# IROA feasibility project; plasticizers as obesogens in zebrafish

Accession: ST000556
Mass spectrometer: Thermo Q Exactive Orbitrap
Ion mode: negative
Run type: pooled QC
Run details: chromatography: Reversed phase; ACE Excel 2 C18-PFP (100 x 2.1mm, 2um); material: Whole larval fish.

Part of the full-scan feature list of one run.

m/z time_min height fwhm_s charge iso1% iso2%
199.037 0.81 8.7e6 2 1 7 34
313.065 0.81 3.5e6 5 1 11 2
403.060 0.82 8.5e5 5 1 15 6
82.954 0.82 7.7e5 2 - - -
207.051 0.82 1.3e6 2 1 8 -
209.066 0.83 1.2e7 3 1 8 2
191.056 0.83 2.2e6 3 1 9 -
152.986 0.83 8.3e5 3 - - -
105.019 0.83 5.0e6 3 1 3 1
132.030 0.83 9.1e5 3 1 5 -
394.182 0.83 1.5e6 2 1 20 -
149.046 0.84 2.0e6 3 1 6 -
686.272 0.84 1.0e6 2 1 31 8
114.056 0.85 6.3e5 5 - - -
605.157 0.85 2.9e6 6 1 22 -
220.939 0.86 7.7e5 3 - - -
307.079 0.87 6.2e5 3 1 14 -
215.067 0.87 3.2e6 3 1 8 1
637.092 0.87 5.7e5 4 1 25 -
343.995 0.88 9.4e6 3 1 25 4
341.998 0.88 6.4e5 3 - - -
315.042 0.88 1.3e7 3 1 12 2
130.062 0.89 1.0e6 3 1 3 -
607.129 0.89 9.8e5 3 1 27 7
161.009 0.89 8.4e5 3 1 6 -
88.040 0.89 6.7e5 3 - - -
291.084 0.90 2.1e8 6 1 11 2
583.175 0.90 1.3e6 2 1 25 7
254.982 0.90 3.4e6 2 1 8 5
335.072 0.90 2.5e6 5 1 13 3
352.997 0.90 1.9e6 2 1 12 55
335.048 0.90 1.5e6 3 1 12 -
356.993 0.91 6.7e5 2 1 13 -
91.003 0.91 2.5e6 25 - - -
163.025 0.92 1.2e6 3 1 6 -
247.093 0.92 7.2e5 3 1 10 -
112.051 0.93 1.0e6 2 - - -
458.107 0.94 6.0e5 2 1 19 8
177.041 0.94 1.8e6 3 1 8 1
166.018 0.95 2.1e6 3 1 5 5
744.282 0.95 1.5e6 2 1 27 8
452.190 0.95 3.0e6 3 1 20 5
119.035 0.95 2.5e6 5 1 4 -
206.103 0.96 2.8e6 3 1 9 1
146.082 0.96 9.6e5 3 1 7 -
250.093 0.96 1.4e6 3 1 10 2
340.089 0.97 8.9e5 3 1 14 3
133.014 1.04 6.2e6 4 1 5 1
174.956 1.05 9.0e5 8 1 4 -
146.046 1.08 1.3e6 4 1 5 1
369.005 1.09 1.6e6 5 - - -
191.020 1.09 1.4e6 3 1 7 1
116.071 1.10 3.8e6 3 1 6 -
220.939 1.10 8.6e5 6 1 7 4
184.059 1.10 6.9e5 4 1 7 -
112.985 1.11 2.9e6 7 1 2 -
110.970 1.11 1.1e6 12 - - -
119.035 1.12 6.9e6 2 1 5 1
200.965 1.12 1.7e6 12 1 5 -
116.035 1.17 3.6e6 3 1 6 -
89.113 1.17 5.9e5 2 - - -
187.041 1.18 7.8e6 4 1 8 2
186.046 1.18 1.9e6 4 - - -
201.038 1.20 7.2e6 5 - - -
307.035 1.20 9.5e5 5 - - -
91.003 1.20 2.5e6 2 - - -
89.024 1.21 5.8e8 4 1 3 1
193.035 1.21 6.7e5 2 - - -
133.014 1.21 3.2e7 4 1 5 1
177.041 1.21 4.8e6 2 1 8 -
87.008 1.21 4.3e6 4 1 3 -
149.009 1.21 2.0e6 4 - - -
71.013 1.21 9.3e5 3 - - -
103.004 1.21 6.3e5 2 - - -
117.019 1.21 6.3e5 4 - - -
179.056 1.21 1.8e6 4 - - -
118.998 1.21 7.8e5 6 - - -
146.082 1.21 7.2e5 2 - - -
263.008 1.22 7.5e5 6 - - -
189.033 1.22 5.7e5 2 - - -
201.001 1.23 1.1e6 7 - - -
157.011 1.26 8.5e5 12 1 5 -
133.050 1.26 1.2e6 3 1 5 1
187.072 1.26 6.2e5 3 1 10 -
100.004 1.27 6.0e5 52 - - -
133.050 1.34 7.0e5 4 1 7 -
111.020 1.35 8.2e5 3 1 5 -
220.939 1.37 6.0e5 32 - - -
148.044 1.38 3.0e6 4 1 5 5
243.061 1.41 3.0e6 3 - - -
147.030 1.50 2.9e6 3 1 5 1
129.019 1.59 5.7e6 5 1 6 1
173.986 1.60 1.7e6 3 1 5 5
174.956 1.68 1.0e6 28 - - -
240.012 1.74 5.9e5 3 1 8 3
196.022 1.74 8.2e5 3 1 7 -
279.060 1.74 6.2e5 2 1 11 -
128.035 1.75 3.5e7 3 1 6 1
257.078 1.75 6.9e5 2 1 12 -
318.045 1.76 5.7e5 2 1 11 -
278.998 1.77 1.9e6 6 1 9 2
167.021 1.80 1.0e8 5 1 5 1
335.048 1.80 5.9e7 3 1 12 2
357.032 1.80 3.1e6 4 1 12 -
166.013 1.80 2.7e6 4 - - -
168.018 1.80 1.2e6 4 - - -
229.022 1.80 1.2e6 4 1 7 -
257.016 1.80 9.0e6 5 - - -
258.020 1.81 6.7e5 5 - - -
191.020 1.84 9.1e6 4 1 7 2
197.039 1.84 1.1e6 4 - - -
153.067 1.95 2.9e6 3 1 8 -
135.031 1.99 1.2e7 3 1 5 -
181.036 2.00 5.7e5 4 1 8 -
117.019 2.00 1.2e6 4 1 5 1
103.040 2.08 1.1e7 4 1 5 1
171.027 2.08 1.1e6 4 1 5 -
130.051 2.19 2.2e6 4 1 5 1
130.087 2.19 1.7e6 4 1 7 -
147.030 2.19 1.3e6 4 1 5 -
117.019 2.25 1.0e7 4 1 5 1
121.033 2.25 6.5e5 4 - - -
103.040 2.29 2.2e7 4 1 5 1
229.069 2.29 7.3e5 3 1 9 -
171.027 2.30 9.3e5 5 1 6 -
151.026 2.46 3.7e6 4 1 6 -
189.041 2.46 2.3e6 3 1 9 2
130.087 2.48 2.6e6 6 - - -
220.939 2.48 8.3e5 13 1 7 -
198.074 2.49 5.7e5 6 1 9 -
188.002 2.56 8.2e5 3 1 6 5
333.056 2.77 1.0e6 4 1 13 3
243.061 2.78 2.5e6 4 1 10 -
289.067 2.78 1.3e6 4 1 12 2
89.023 2.87 6.5e5 10 - - -
89.023 3.05 5.7e5 7 - - -
197.031 3.18 1.8e6 4 1 7 -
167.021 3.18 9.4e5 5 1 6 -
248.054 3.38 8.2e5 7 1 12 -
186.087 3.38 6.3e5 5 1 4 -
180.066 3.38 9.7e6 5 1 10 1
110.970 3.38 1.2e6 267 1 3 -
383.123 3.38 8.4e5 5 1 22 3
200.965 3.39 2.0e6 269 - - -
116.983 3.39 4.6e6 245 - - -
129.019 3.45 5.7e5 5 1 6 -
147.066 3.60 2.6e6 5 1 7 1
117.056 4.01 1.3e6 5 - - -
89.991 4.17 8.3e5 238 - - -
161.987 4.52 1.0e6 6 - - -
131.035 4.64 1.2e6 6 1 6 1
306.926 4.69 6.0e5 258 - - -
89.991 5.24 8.2e5 62 - - -
117.056 5.71 6.1e5 6 - - -
117.056 5.91 9.1e6 5 1 5 1
187.061 6.18 5.6e5 3 1 9 -
181.036 6.20 1.0e6 3 1 6 -
85.004 6.20 6.0e5 112 - - -
164.072 6.26 1.7e7 4 1 10 -
232.059 6.26 1.7e6 4 - - -
170.092 6.26 1.2e6 4 1 3 -
187.061 6.26 2.4e6 2 1 9 1
100.004 6.27 1.0e6 68 1 4 1
72.992 6.27 6.0e5 56 1 3 -
326.088 6.33 1.7e6 2 1 15 3
165.041 6.39 1.6e6 2 1 6 -
88.003 6.47 7.6e5 100 - - -
188.987 6.49 7.9e6 4 1 6 4
207.078 6.52 6.3e5 3 1 10 -
168.030 6.55 6.7e5 3 1 7 -
165.041 6.57 1.5e6 2 1 6 -
218.104 6.63 1.3e6 2 1 9 1
261.135 6.69 2.9e6 4 1 13 2
129.056 6.70 9.8e6 4 1 6 1
175.061 6.70 1.7e6 4 1 8 -
227.996 6.77 5.7e5 2 1 10 4
175.097 6.81 9.2e5 2 1 9 1
157.051 6.84 7.1e6 2 1 7 1
113.061 6.84 2.8e6 2 1 6 -
225.038 6.84 9.2e5 2 1 8 2
230.013 6.87 5.3e6 2 1 9 4
201.077 6.93 3.7e6 2 1 10 1
172.991 6.95 2.6e7 3 1 6 4
189.076 6.96 9.4e5 2 1 9 -
158.082 6.99 1.1e6 2 1 8 -
204.981 7.02 6.4e5 2 1 7 5
145.051 7.04 6.1e6 2 1 7 1
201.077 7.08 3.3e6 3 1 11 1
158.082 7.10 1.4e6 2 1 7 -
201.077 7.14 6.0e6 2 1 10 1
194.046 7.19 6.0e5 2 - - -
181.992 7.22 1.9e6 2 1 7 4
195.052 7.23 1.5e6 2 1 7 1
190.054 7.27 5.8e5 2 1 11 4
129.056 7.30 1.8e7 4 1 6 1
197.043 7.30 9.6e5 5 1 7 1
261.135 7.30 2.5e6 3 1 13 2
175.061 7.30 1.4e6 5 - - -
189.113 7.31 1.0e6 2 1 10 -
259.129 7.35 7.0e5 2 1 14 -
